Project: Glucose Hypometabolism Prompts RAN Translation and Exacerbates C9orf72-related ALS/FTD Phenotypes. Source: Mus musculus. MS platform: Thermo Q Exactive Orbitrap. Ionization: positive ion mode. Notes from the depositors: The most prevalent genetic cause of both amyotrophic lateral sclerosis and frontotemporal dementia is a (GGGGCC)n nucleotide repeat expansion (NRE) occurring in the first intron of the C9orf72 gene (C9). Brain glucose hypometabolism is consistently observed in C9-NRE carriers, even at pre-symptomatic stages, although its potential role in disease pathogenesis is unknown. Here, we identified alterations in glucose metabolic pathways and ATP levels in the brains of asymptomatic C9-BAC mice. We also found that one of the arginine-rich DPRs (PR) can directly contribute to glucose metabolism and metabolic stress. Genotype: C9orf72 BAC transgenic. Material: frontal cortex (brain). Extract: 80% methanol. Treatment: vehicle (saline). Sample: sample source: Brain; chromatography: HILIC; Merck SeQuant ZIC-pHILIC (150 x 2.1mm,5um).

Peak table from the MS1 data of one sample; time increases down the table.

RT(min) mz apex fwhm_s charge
15.45 127.086 5.6e4 361 -
15.45 117.065 4.2e4 359 -
15.45 145.122 2.9e4 319 -
15.45 175.102 2.7e4 17 -
15.45 227.138 1.7e4 15 -
15.45 190.049 1.6e4 71 -
15.47 486.062 7.5e4 15 -
15.47 175.099 4.2e4 6 -
15.47 175.097 3.2e4 31 -
15.47 175.143 3.1e4 8 -
15.47 175.141 3.0e4 21 -
15.47 146.092 2.2e4 77 -
15.47 183.076 2.1e4 202 -
15.47 114.102 2.1e4 18 -
15.47 259.189 2.0e4 93 -
15.47 84.057 1.9e4 60 -
15.47 239.127 1.6e4 39 -
15.49 175.129 1.2e5 24 -
15.49 386.205 1.1e5 19 1
15.49 175.131 5.6e4 21 -
15.49 175.104 4.4e4 18 -
15.49 175.138 2.8e4 9 -
15.49 108.044 2.2e4 270 -
15.49 295.077 2.1e4 13 -
15.49 216.122 2.0e4 256 -
15.49 201.123 2.0e4 201 -
15.49 131.129 1.8e4 12 -
15.51 158.092 2.7e5 24 1
15.51 122.076 5.9e4 14 -
15.51 130.589 5.5e4 19 -
15.51 70.065 4.4e4 26 -
15.51 640.043 2.9e4 15 -
15.51 187.180 2.7e4 296 -
15.51 234.169 2.2e4 317 -
15.51 370.981 1.9e4 148 -
15.51 197.016 1.5e4 24 -
15.54 130.097 2.4e5 32 1
15.54 260.171 1.1e5 19 -
15.54 162.112 2.2e4 121 -
15.54 117.074 2.0e4 43 -
15.54 118.065 1.9e4 227 -
15.56 197.100 2.1e5 19 -
15.56 219.082 7.1e4 18 -
15.56 157.108 3.1e4 23 -
15.56 111.091 2.6e4 321 -
15.56 182.092 2.4e4 50 -
15.56 684.200 2.2e4 239 1
15.56 178.035 1.8e4 102 -
15.56 208.074 1.8e4 55 -
15.58 253.095 2.8e4 26 -
15.58 165.102 2.7e4 319 -
15.58 355.085 2.1e4 19 -
15.58 191.081 1.9e4 148 -
15.58 158.922 1.8e4 129 -
15.58 611.182 1.6e4 39 -
15.58 331.001 1.6e4 123 -
15.60 175.145 2.4e4 18 -
15.60 232.169 2.1e4 143 -
15.60 191.127 2.0e4 80 -
15.60 225.123 1.8e4 129 -
15.60 123.099 1.8e4 142 -
15.62 340.018 2.8e5 13 1
15.62 322.991 5.2e4 14 -
15.62 213.123 4.4e4 355 -
15.62 136.086 3.1e4 275 -
15.62 168.101 1.8e4 199 -
15.62 167.117 1.8e4 117 -
15.64 175.125 1.6e5 28 -
15.64 344.973 4.7e4 14 -
15.64 98.071 2.2e4 186 -
15.64 115.063 2.0e4 117 -
15.64 168.112 1.8e4 15 -
15.64 180.065 1.8e4 130 -
15.64 193.097 1.8e4 53 -
15.64 161.092 1.7e4 18 -
15.66 225.195 2.0e4 128 -
15.66 113.034 1.9e4 30 -
15.69 179.081 1.9e4 259 -
15.71 189.134 1.9e5 21 1
15.71 152.070 9.1e4 336 -
15.71 113.090 5.1e4 182 -
15.71 126.066 5.0e4 359 -
15.71 184.096 3.8e4 268 -
15.71 161.070 3.7e4 333 -
15.71 126.102 3.4e4 274 -
15.71 164.070 2.5e4 333 -
15.71 129.113 2.0e4 36 -
15.71 171.137 1.7e4 68 -
15.71 299.977 1.6e4 119 -
15.71 113.045 1.6e4 8 -
15.71 130.061 1.6e4 14 -
15.73 139.086 6.2e4 374 -
15.73 329.004 5.1e4 358 -
15.73 259.189 2.0e4 114 -
15.73 758.217 1.5e4 17 -
15.77 341.002 5.1e4 16 -
15.77 346.981 3.7e4 144 -
15.77 188.127 3.0e4 288 -
15.77 99.091 2.0e4 76 -
15.77 223.057 1.9e4 217 -
15.77 143.106 1.7e4 11 -
15.77 175.086 1.5e4 20 -
15.79 358.028 3.6e4 17 -
15.79 233.174 1.6e4 39 -
15.82 182.081 1.9e4 116 -
15.82 187.096 1.8e4 108 -
15.84 112.039 4.1e4 334 -
15.84 119.060 3.6e4 331 -
15.84 131.117 3.3e4 210 -
15.84 126.074 2.4e4 262 -
15.84 183.112 2.0e4 114 -
15.84 261.951 1.9e4 18 -
15.84 165.139 1.9e4 120 -
15.84 313.175 1.9e4 24 -
15.84 85.076 1.7e4 28 -
15.86 127.097 9.3e4 39 -
15.86 114.055 6.6e4 361 -
15.86 215.015 1.6e4 14 -
15.88 173.103 4.7e4 40 -
15.90 432.886 1.8e4 123 -
15.90 148.086 1.6e4 99 -
15.93 406.144 5.3e4 12 -
15.93 124.075 5.3e4 356 -
15.93 98.060 3.0e4 327 -
15.93 131.089 1.8e4 116 -
15.93 523.996 1.7e4 15 -
15.93 206.027 1.7e4 13 -
15.95 154.060 2.0e4 129 -
15.95 139.075 2.0e4 57 -
15.97 222.005 3.4e4 123 -
15.97 162.055 2.5e4 324 -
15.97 159.076 2.5e4 295 -
15.97 262.906 1.7e4 76 -
15.97 278.902 1.7e4 99 -
15.99 598.066 2.8e4 17 -
15.99 454.867 2.5e4 126 -
16.02 198.112 1.7e4 89 -
16.04 109.076 5.9e4 324 -
16.04 180.101 2.7e4 332 -
16.04 133.097 2.1e4 108 -
16.04 148.116 1.9e4 30 -
16.04 160.133 1.7e4 111 -
16.04 145.108 1.6e4 37 -
16.04 199.144 1.6e4 15 -
16.06 200.022 3.8e4 264 -
16.06 176.055 1.9e4 121 -
16.06 180.903 1.8e4 75 -
16.08 220.925 5.2e4 176 -
16.08 196.125 1.8e4 59 -
16.11 92.070 3.8e4 183 -
16.13 116.081 3.9e4 42 -
16.15 235.117 1.8e4 28 -
16.20 176.081 1.6e4 26 -
16.22 124.096 1.6e4 100 -
16.24 164.929 9.6e4 108 -
16.24 322.909 4.0e4 123 -
16.24 242.906 2.5e4 104 -
16.24 182.138 1.7e4 46 -
16.26 212.148 5.5e4 72 -
16.26 169.097 4.9e4 143 -
16.26 354.284 2.0e4 16 -
16.26 250.037 2.0e4 15 -
16.26 204.922 1.6e4 87 -
16.29 257.098 4.6e4 50 -
16.29 209.138 1.8e4 46 -
16.31 173.078 3.6e4 51 -
16.31 140.081 3.3e4 332 -
16.35 90.091 1.3e5 371 -
16.35 128.081 8.8e4 176 -
16.35 188.175 3.1e4 121 -
16.35 157.083 1.9e4 30 -
16.38 138.102 1.8e4 106 -
16.38 190.097 1.7e4 46 -
16.40 152.099 2.2e4 97 -
16.44 168.122 1.6e5 259 1
16.44 165.136 4.2e4 241 -
16.44 234.133 2.6e4 256 -
16.44 143.106 1.6e4 68 -
16.44 186.911 1.6e4 33 -
16.51 142.097 2.1e4 103 -
16.51 394.931 1.6e4 88 -
16.53 400.886 2.7e4 141 -
16.53 146.117 1.8e4 203 -
16.53 169.133 1.6e4 120 -
16.53 218.211 1.6e4 75 -
16.56 135.101 2.3e4 259 -
16.56 163.142 1.9e4 112 -
16.56 244.932 1.7e4 104 -
16.58 211.096 2.4e4 301 -
16.58 247.096 2.3e4 192 -
16.58 212.104 1.7e4 12 -
16.58 189.072 1.6e4 57 -
16.63 153.065 4.1e4 20 -
16.65 168.113 1.6e4 88 -
16.67 147.055 3.0e4 330 -
16.69 405.198 8.0e4 98 1
16.72 153.102 3.2e4 328 -
16.74 107.070 2.5e5 461 -
16.74 163.125 5.1e4 206 -
16.74 394.300 1.8e4 79 -
16.74 212.105 1.8e4 10 -
16.76 153.065 3.9e4 8 -
16.76 199.144 1.6e4 45 -
16.83 185.114 8.8e4 116 -
16.83 124.039 7.5e4 370 -
16.83 261.120 7.3e4 94 -
16.83 212.104 1.6e4 15 -
16.85 113.107 5.4e4 307 -
16.88 438.839 1.6e4 44 -
16.88 146.060 1.6e4 31 -
16.90 393.296 6.6e4 107 -
16.97 100.075 2.0e5 358 -
16.99 104.992 7.9e4 102 -
16.99 264.010 6.3e4 144 -
16.99 127.058 2.5e4 275 -
16.99 247.003 1.7e4 100 -
17.03 375.936 3.5e4 134 -
17.03 274.993 1.7e4 137 -
17.06 227.060 2.9e5 147 1
17.08 198.000 7.5e4 143 -
17.08 452.879 6.0e4 107 -
17.10 212.105 2.0e4 19 -
17.10 250.177 1.6e4 68 -
17.13 378.899 1.9e4 116 -
17.13 129.146 1.6e4 107 -
17.13 163.053 1.6e4 53 -
17.15 149.059 2.8e4 309 -
17.17 351.936 5.5e4 125 -
17.17 173.164 1.6e4 124 -
17.19 316.079 1.6e4 83 -
17.22 146.165 1.2e5 96 -
17.22 153.065 4.2e4 19 -
17.22 198.123 2.3e4 204 -
17.24 186.995 4.0e4 99 -
17.24 158.164 2.4e4 142 -
17.24 152.106 1.7e4 83 -
17.26 197.016 1.8e4 110 -
17.28 250.948 1.8e4 68 -
17.31 153.065 3.4e4 8 -
17.31 304.247 1.9e4 116 -
17.31 212.104 1.8e4 12 -
17.31 206.027 1.6e4 86 -
17.33 275.977 6.5e4 172 -
17.33 163.127 3.8e4 22 -
17.33 262.981 1.9e4 110 -
17.35 293.988 5.7e4 155 -
17.35 239.027 3.5e4 92 -
17.35 234.917 3.0e4 79 -
17.35 182.092 1.7e4 61 -
17.38 88.075 2.0e5 375 -
17.38 106.971 2.8e4 99 -
17.38 137.107 2.7e4 326 -
17.38 187.037 2.4e4 156 -
17.40 110.060 6.2e4 365 -
17.40 106.045 3.2e4 117 -
17.40 193.094 2.9e4 69 -
17.40 185.049 2.5e4 179 -
17.40 177.065 1.9e4 115 -
17.42 322.076 1.6e5 14 1
17.42 88.112 5.9e4 333 -
17.42 235.080 3.1e4 69 -
17.42 85.076 1.6e4 12 -
17.44 204.044 9.5e4 121 -
17.44 168.945 6.8e4 91 -
17.44 344.057 5.6e4 14 -
17.44 146.018 3.3e4 108 -
17.44 366.039 2.0e4 11 -
17.44 180.044 1.7e4 150 -
17.47 222.000 7.2e4 178 -
17.47 162.034 7.0e4 114 -
17.47 144.927 6.3e4 110 -
17.47 258.021 4.8e4 108 -
17.47 339.969 4.1e4 99 -
17.47 536.860 2.6e4 95 -
17.47 178.122 1.7e4 75 -
17.47 476.850 1.6e4 10 -
17.49 250.050 8.2e4 60 -
17.49 153.065 3.7e4 10 -
17.51 96.044 1.1e5 324 -
17.51 307.017 1.9e4 69 -
17.53 203.060 1.3e5 117 -
17.53 374.902 5.6e4 100 -
17.53 216.011 4.2e4 84 -
17.53 245.070 3.9e4 108 -
20.15 180.159 1.2e5 6 1
20.15 158.153 5.2e4 8 -
20.15 212.094 4.8e4 8 -
20.15 148.096 4.6e4 6 -
20.15 218.033 4.4e4 8 -
20.15 200.022 4.3e4 8 -
20.15 181.028 4.3e4 8 -
20.15 158.012 3.5e4 6 -
20.15 140.001 3.3e4 6 -
20.15 186.995 2.5e4 6 -
20.15 202.055 2.3e4 6 -
20.15 234.076 2.2e4 8 -
20.15 198.988 2.0e4 8 -
20.15 165.050 1.9e4 8 -
20.15 176.961 1.9e4 8 -
20.15 170.096 1.7e4 8 -
20.15 142.026 1.6e4 6 -
20.15 199.038 1.6e4 8 -
20.15 371.314 1.5e4 6 -
22.37 158.153 9.8e4 6 -
22.37 371.314 4.1e4 6 -
22.37 132.076 3.0e4 10 -
22.37 234.076 1.9e4 14 -
22.37 190.062 1.9e4 6 -
22.51 127.111 3.4e4 18 -
22.63 180.159 1.6e5 15 -
22.63 164.136 4.7e4 19 -
23.22 371.314 2.9e4 14 -
26.23 158.153 7.4e4 14 1
26.23 130.049 7.3e4 8 -
26.23 212.094 6.7e4 14 -
26.23 371.314 3.6e4 14 -
26.23 388.340 2.6e4 8 -
26.23 176.961 2.5e4 14 -
26.23 136.061 2.1e4 8 -
26.23 190.062 1.6e4 8 -
26.50 180.159 9.6e4 7 -
26.57 147.076 2.0e5 7 -
26.57 148.060 9.7e4 7 -
26.57 142.026 4.5e4 7 -
27.58 180.159 9.8e4 7 -
27.58 154.158 6.2e4 7 -
27.58 158.153 4.9e4 4 -
27.58 148.096 3.2e4 7 -
27.58 142.026 2.1e4 4 -
27.72 147.076 1.5e5 14 -
27.72 212.094 1.5e5 7 -
27.72 186.995 1.1e5 7 -
27.72 175.118 8.7e4 7 -
27.72 148.060 7.4e4 7 -
27.72 143.106 1.8e4 10 -
27.88 180.159 8.3e4 11 -
27.88 154.158 3.7e4 7 -
27.88 148.096 2.3e4 11 -
28.20 158.153 9.5e4 7 -
29.53 125.096 2.7e5 17 -
29.53 172.096 2.3e5 17 -
29.53 149.082 2.1e5 6 -
29.53 141.090 2.0e5 17 -
29.53 137.059 1.2e5 17 -
29.53 139.075 9.8e4 17 -
29.53 135.078 6.8e4 17 -
29.53 130.159 5.9e4 17 -
29.53 142.122 5.4e4 17 -
29.53 170.153 5.1e4 12 -
29.53 140.106 3.4e4 17 -
29.53 158.044 3.1e4 14 -
29.53 136.075 2.4e4 14 -
29.67 164.118 1.5e5 14 1
29.67 371.314 1.5e5 15 1
29.67 150.102 8.2e4 14 -
29.67 161.082 8.0e4 12 -
29.67 238.252 6.2e4 14 -
29.67 171.148 6.1e4 17 1
29.67 170.096 5.0e4 17 1
29.67 391.282 3.6e4 14 -
29.67 197.164 3.2e4 17 -
29.67 227.174 2.5e4 14 -
29.67 271.262 2.3e4 14 -
29.67 166.108 2.3e4 14 -
29.67 136.021 2.2e4 17 -
29.67 144.138 2.2e4 14 -
29.67 136.061 2.2e4 17 -
29.67 179.092 2.1e4 14 -
29.67 178.108 2.1e4 14 -
29.67 183.080 1.8e4 14 -
29.67 194.128 1.7e4 14 -
29.67 221.153 1.6e4 14 -
